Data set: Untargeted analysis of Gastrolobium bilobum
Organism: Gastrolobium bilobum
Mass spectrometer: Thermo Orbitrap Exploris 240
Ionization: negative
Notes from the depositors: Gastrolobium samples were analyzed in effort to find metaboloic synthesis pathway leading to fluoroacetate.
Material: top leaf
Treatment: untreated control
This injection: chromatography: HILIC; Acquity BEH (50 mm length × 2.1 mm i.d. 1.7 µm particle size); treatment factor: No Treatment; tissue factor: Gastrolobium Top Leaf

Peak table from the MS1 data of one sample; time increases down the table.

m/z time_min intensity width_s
185.866 1.36 2.3e5 2
146.966 1.36 1.0e5 2
226.801 1.36 1.0e5 5
141.868 1.36 1.3e5 3
68.996 1.36 1.2e5 2
168.836 1.36 7.7e4 2
325.862 1.36 5.3e4 4
183.848 1.37 5.4e4 1
248.080 1.37 3.3e5 2
306.016 1.37 2.6e5 7
497.167 1.37 9.5e4 1
115.004 1.37 6.1e4 5
252.994 1.37 5.4e4 2
289.002 1.37 5.3e4 2
172.868 1.37 2.4e5 5
467.213 1.37 1.6e5 1
207.919 1.37 1.6e5 5
268.920 1.37 1.1e5 1
158.847 1.37 9.7e4 3
57.035 1.37 8.9e4 2
227.059 1.37 8.4e4 5
128.878 1.37 6.6e4 3
239.900 1.38 5.5e5 1
197.890 1.38 4.8e5 2
241.898 1.38 2.2e5 2
266.919 1.38 2.1e5 1
199.887 1.38 1.8e5 1
85.029 1.38 1.4e5 2
378.870 1.38 1.1e5 2
249.025 1.38 8.7e4 2
300.927 1.38 8.2e4 3
365.036 1.38 6.2e4 2
251.930 1.38 5.6e4 1
273.942 1.38 5.6e4 1
533.187 1.38 5.3e4 1
249.929 1.38 3.6e5 1
111.009 1.38 3.6e5 3
224.908 1.38 2.3e5 2
68.996 1.38 1.3e5 1
278.052 1.38 1.3e5 2
291.940 1.38 1.0e5 1
184.993 1.38 1.0e5 1
184.907 1.38 9.8e4 2
441.198 1.38 9.7e4 1
225.044 1.38 9.6e4 1
154.996 1.38 7.5e4 2
347.026 1.38 7.4e4 2
238.029 1.38 7.1e4 4
293.940 1.38 6.7e4 1
316.960 1.38 6.5e4 1
321.904 1.38 5.9e4 4
428.851 1.38 5.8e4 1
265.851 1.38 5.6e4 7
212.881 1.38 5.4e5 2
129.019 1.38 5.2e5 4
492.172 1.38 3.6e5 1
267.035 1.38 3.1e5 2
463.088 1.38 2.0e5 4
197.007 1.38 1.2e5 1
176.905 1.38 1.1e5 1
126.881 1.38 1.0e5 2
283.009 1.38 1.0e5 1
153.900 1.38 9.6e4 1
281.950 1.38 8.9e4 2
188.949 1.38 8.7e4 1
215.937 1.38 8.6e4 2
178.920 1.38 6.4e4 1
186.905 1.38 5.8e4 1
188.888 1.38 5.7e4 4
274.950 1.38 5.8e5 1
271.005 1.38 5.5e5 2
222.910 1.38 3.9e5 2
142.999 1.38 3.5e5 3
517.192 1.38 2.7e5 1
465.153 1.38 2.6e5 1
264.921 1.38 1.7e5 1
227.937 1.38 1.1e5 2
271.921 1.38 8.6e4 3
241.072 1.38 8.2e4 2
186.934 1.39 1.8e5 2
344.978 1.39 1.3e5 3
277.937 1.39 1.0e5 2
467.151 1.39 6.8e4 1
203.937 1.39 6.3e4 3
349.867 1.39 1.3e5 5
230.944 1.39 8.4e4 2
190.888 1.39 7.0e4 6
145.014 1.39 5.5e4 11
158.034 1.39 2.1e5 2
116.929 1.39 1.7e5 3
210.041 1.39 9.3e4 2
473.125 1.39 8.3e4 1
89.013 1.39 5.4e4 2
114.031 1.39 3.1e5 2
577.269 1.39 1.5e5 1
140.010 1.39 1.1e5 2
97.004 1.39 1.0e5 2
321.026 1.40 1.2e5 2
353.037 1.40 8.2e4 1
331.933 1.40 5.5e4 3
271.030 1.40 4.0e5 2
225.897 1.40 6.6e4 4
346.978 1.40 5.2e4 1
256.962 1.40 2.5e5 2
302.967 1.40 2.4e5 1
285.908 1.40 1.1e5 2
337.063 1.40 9.8e4 1
225.024 1.40 3.3e5 2
235.926 1.40 3.3e5 20
248.080 1.40 2.5e5 1
188.933 1.40 1.3e5 4
370.955 1.40 8.3e4 2
191.932 1.40 7.2e4 4
297.965 1.40 5.8e4 1
351.057 1.40 1.9e5 2
254.935 1.40 6.6e4 2
229.874 1.40 5.4e4 2
336.859 1.41 2.2e5 4
240.998 1.41 8.5e4 2
371.098 1.41 6.2e4 3
386.929 1.41 5.5e4 1
236.041 1.41 5.5e4 4
339.838 1.41 3.1e5 7
338.859 1.41 7.9e4 3
275.880 1.41 6.4e4 4
364.872 1.41 6.1e4 3
185.866 1.42 1.7e5 3
168.067 1.42 1.2e5 2
51.241 1.42 7.4e4 1
254.033 1.42 6.0e4 2
451.138 1.42 5.3e5 1
216.877 1.42 2.2e5 2
350.073 1.42 1.7e5 1
577.269 1.42 9.7e4 1
189.040 1.42 9.5e4 3
248.887 1.42 5.4e4 2
211.082 1.42 1.8e5 3
529.154 1.42 1.5e5 1
429.176 1.42 1.3e5 2
503.178 1.42 9.4e4 1
465.104 1.42 6.6e4 1
53.129 1.42 5.2e4 1
165.077 1.42 1.6e5 2
287.078 1.42 8.4e4 1
172.831 1.42 7.3e4 2
237.008 1.42 5.7e4 4
188.861 1.43 1.0e5 2
376.812 1.43 9.5e4 2
304.029 1.43 7.7e4 3
316.739 1.43 6.4e4 4
178.815 1.43 5.7e4 1
404.846 1.43 5.5e4 2
325.862 1.43 5.5e4 2
155.874 1.43 2.1e5 2
258.916 1.43 1.8e5 3
341.835 1.43 1.2e5 3
182.897 1.43 8.6e4 6
203.051 1.43 8.4e4 2
227.057 1.43 7.3e4 2
143.865 1.43 7.2e4 2
482.789 1.43 6.1e4 2
136.863 1.43 5.5e5 3
170.871 1.43 3.4e5 5
141.868 1.43 1.4e5 2
306.058 1.43 1.3e5 2
335.891 1.43 1.2e5 3
157.872 1.43 1.1e5 2
166.833 1.43 9.6e4 3
279.070 1.43 7.4e4 2
388.841 1.43 5.9e4 1
174.865 1.43 5.7e4 5
197.852 1.43 5.2e4 2
386.841 1.43 3.1e5 3
297.119 1.43 2.9e5 2
146.966 1.43 2.5e5 2
201.053 1.43 2.0e5 2
287.090 1.43 1.8e5 2
245.984 1.43 1.4e5 3
158.847 1.43 1.3e5 2
224.803 1.43 1.1e5 2
340.837 1.43 1.1e5 3
138.860 1.43 1.1e5 3
168.836 1.43 9.2e4 2
365.107 1.43 7.8e4 2
226.801 1.43 7.7e4 3
255.822 1.43 6.5e4 2
408.823 1.43 5.8e4 2
314.109 1.44 3.0e5 2
180.900 1.44 2.9e5 5
228.072 1.44 1.0e5 2
136.910 1.44 9.5e4 5
63.993 1.44 6.0e4 1
289.087 1.44 5.1e4 2
326.830 1.44 7.2e4 4
170.833 1.44 1.2e5 2
263.067 1.44 6.7e4 2
326.903 1.44 6.0e4 2
182.999 1.44 5.7e4 4
335.077 1.45 2.2e5 1
342.104 1.45 6.4e4 5
439.182 1.45 5.9e4 3
228.000 1.45 2.9e5 15
398.073 1.45 6.0e4 2
421.165 1.45 2.4e5 2
309.046 1.45 1.0e5 3
228.009 1.45 5.7e4 3
99.009 1.45 5.9e5 5
117.019 1.45 4.6e5 1
69.241 1.45 1.7e5 1
159.887 1.45 5.2e4 5
456.172 1.45 5.2e4 1
326.109 1.46 7.7e4 2
147.066 1.46 1.3e5 3
403.115 1.46 1.2e5 1
517.135 1.46 5.8e4 2
69.241 1.46 3.0e5 1
737.155 1.46 7.6e4 2
727.172 1.46 5.6e4 2
691.149 1.46 5.1e4 4
103.004 1.46 5.3e5 2
171.066 1.46 3.5e5 1
661.136 1.46 2.2e5 3
345.096 1.46 1.4e5 1
189.077 1.46 8.2e4 2
227.055 1.46 6.2e4 3
309.119 1.47 6.9e4 3
372.115 1.47 3.2e5 1
355.125 1.47 1.0e5 1
168.067 1.47 6.5e4 1
161.082 1.47 8.2e4 4
273.025 1.48 7.1e4 2
184.984 1.48 6.1e4 8
342.240 1.48 5.3e4 2
669.167 1.48 3.7e5 3
175.025 1.48 2.0e5 4
203.092 1.48 5.5e4 2
659.138 1.48 6.2e5 3
175.061 1.48 6.0e5 2
191.020 1.48 4.3e5 4
343.140 1.48 1.4e5 1
69.352 1.48 9.1e4 1
355.104 1.49 1.7e5 1
337.093 1.49 8.9e4 1
147.030 1.49 5.3e4 3
98.907 1.49 1.3e5 5
371.102 1.49 1.7e5 1
361.073 1.49 9.2e4 1
251.021 1.50 2.6e5 2
388.092 1.50 2.3e5 2
187.098 1.50 7.9e4 12
168.981 1.50 6.7e4 4
68.996 1.50 1.5e5 9
182.985 1.50 1.2e5 1
205.932 1.50 8.9e4 3
174.903 1.50 8.8e4 1
197.029 1.50 7.5e4 2
476.144 1.50 5.7e4 1
93.008 1.50 5.1e5 12
261.000 1.50 3.1e5 1
222.935 1.50 2.1e5 1
204.088 1.50 2.0e5 2
165.023 1.50 1.7e5 3
144.992 1.50 8.4e4 2
190.036 1.50 8.1e4 3
122.976 1.50 6.8e4 3
459.154 1.50 6.4e4 1
237.939 1.50 6.4e4 1
212.906 1.50 6.1e4 1
450.162 1.51 4.4e5 1
423.143 1.51 1.3e5 1
215.039 1.51 1.0e5 2
263.938 1.51 9.9e4 2
349.867 1.51 8.5e4 9
290.922 1.51 5.6e4 1
501.159 1.51 5.5e4 1
421.137 1.51 1.5e5 1
68.002 1.51 1.1e5 2
79.018 1.51 6.1e4 2
220.018 1.51 6.0e4 4
176.901 1.51 7.3e4 2
487.091 1.51 6.5e4 1
142.897 1.51 5.3e4 3
173.046 1.51 5.2e4 6
99.009 1.52 6.3e5 1
235.082 1.52 2.5e5 1
362.875 1.52 5.7e4 6
100.905 1.52 6.6e4 3
184.062 1.52 5.8e5 1
130.051 1.52 7.6e4 1
390.108 1.52 5.1e4 1
449.203 1.52 2.6e5 1
629.128 1.52 1.5e5 1
376.089 1.52 1.3e5 1
146.035 1.52 6.2e4 4
351.120 1.52 5.8e4 2
166.051 1.52 1.7e5 1
656.147 1.52 1.5e5 2
94.981 1.52 1.3e5 1
306.016 1.53 1.3e5 8
298.078 1.53 5.3e4 1
188.035 1.53 1.8e5 1
182.985 1.53 1.3e5 1
306.058 1.53 6.1e4 3
226.012 1.53 1.3e5 8
194.989 1.53 7.1e4 6
182.978 1.53 6.7e4 6
199.887 1.53 6.2e4 4
304.029 1.53 5.9e4 2
242.015 1.53 5.9e4 3
321.046 1.53 5.6e4 1
387.843 1.53 5.1e4 4
311.169 1.54 5.5e4 6
363.028 1.54 1.4e5 1
189.040 1.54 8.7e4 2
208.061 1.54 6.7e4 1
342.971 1.54 6.2e4 1
217.098 1.54 5.7e4 1
199.038 1.54 1.6e5 2
197.890 1.54 1.5e5 4
323.088 1.54 1.1e5 1
181.018 1.54 2.9e5 3
391.080 1.54 1.9e5 1
257.043 1.54 1.5e5 2
209.067 1.54 8.2e4 2
393.078 1.54 6.4e4 1
201.035 1.54 5.9e4 1
137.987 1.54 5.6e4 3
401.109 1.55 2.1e5 1
418.099 1.55 1.8e5 1
259.040 1.55 6.4e4 1
93.008 1.55 5.1e5 4
284.062 1.55 1.4e5 2
336.859 1.55 1.4e5 6
234.832 1.55 1.3e5 19
287.002 1.55 1.1e5 4
221.067 1.55 8.3e4 2
125.900 1.55 5.2e4 5
350.073 1.55 7.8e4 1
189.034 1.55 7.5e4 1
338.859 1.55 5.6e4 2
388.089 1.55 3.1e5 1
371.098 1.55 2.8e5 1
207.919 1.55 9.0e4 4
551.141 1.55 8.7e4 1
247.072 1.55 7.0e4 2
214.880 1.56 3.6e5 6
361.070 1.56 2.9e5 1
341.835 1.56 1.9e5 7
243.171 1.56 1.8e5 1
326.830 1.56 7.6e4 3
277.156 1.56 1.8e5 1
194.924 1.56 6.1e4 4
388.841 1.56 5.5e4 6
325.078 1.56 1.2e5 4
449.203 1.56 1.1e5 1
376.812 1.56 9.9e4 7
236.830 1.56 6.4e4 19
159.879 1.56 5.6e4 5
330.807 1.56 5.3e4 4
378.810 1.56 5.5e4 4
224.804 1.57 1.5e5 7
163.040 1.57 6.3e4 1
146.966 1.57 2.5e5 7
182.897 1.57 1.4e5 8
182.985 1.57 1.3e5 1
408.823 1.57 7.9e4 6
496.130 1.57 5.9e4 1
533.167 1.57 5.4e4 1
340.837 1.57 1.3e5 7
469.112 1.57 7.0e4 1
234.761 1.57 6.8e4 3
239.903 1.57 6.4e4 7
235.954 1.57 6.0e4 5
183.848 1.57 5.8e4 3
339.838 1.58 4.6e5 7
386.841 1.58 2.6e5 7
216.877 1.58 1.4e5 4
267.074 1.58 1.1e5 1
337.843 1.58 7.6e4 3
146.035 1.58 6.3e4 4
479.141 1.58 6.2e4 1
160.838 1.58 5.7e4 2
197.963 1.58 5.5e4 1
197.852 1.58 5.7e4 3
518.131 1.59 8.8e4 2
189.940 1.59 5.6e4 7
68.002 1.59 1.4e5 1
161.009 1.59 9.9e4 1
168.989 1.59 9.3e4 7
431.120 1.59 8.3e4 1
335.891 1.59 1.6e5 7
218.029 1.59 5.4e4 1
421.092 1.59 5.2e4 1
150.042 1.60 2.4e5 1
68.996 1.60 2.1e5 6
285.909 1.60 9.7e4 5
389.182 1.60 7.2e4 1
274.890 1.60 5.4e4 7
280.046 1.60 2.7e5 1
245.984 1.60 1.8e5 7
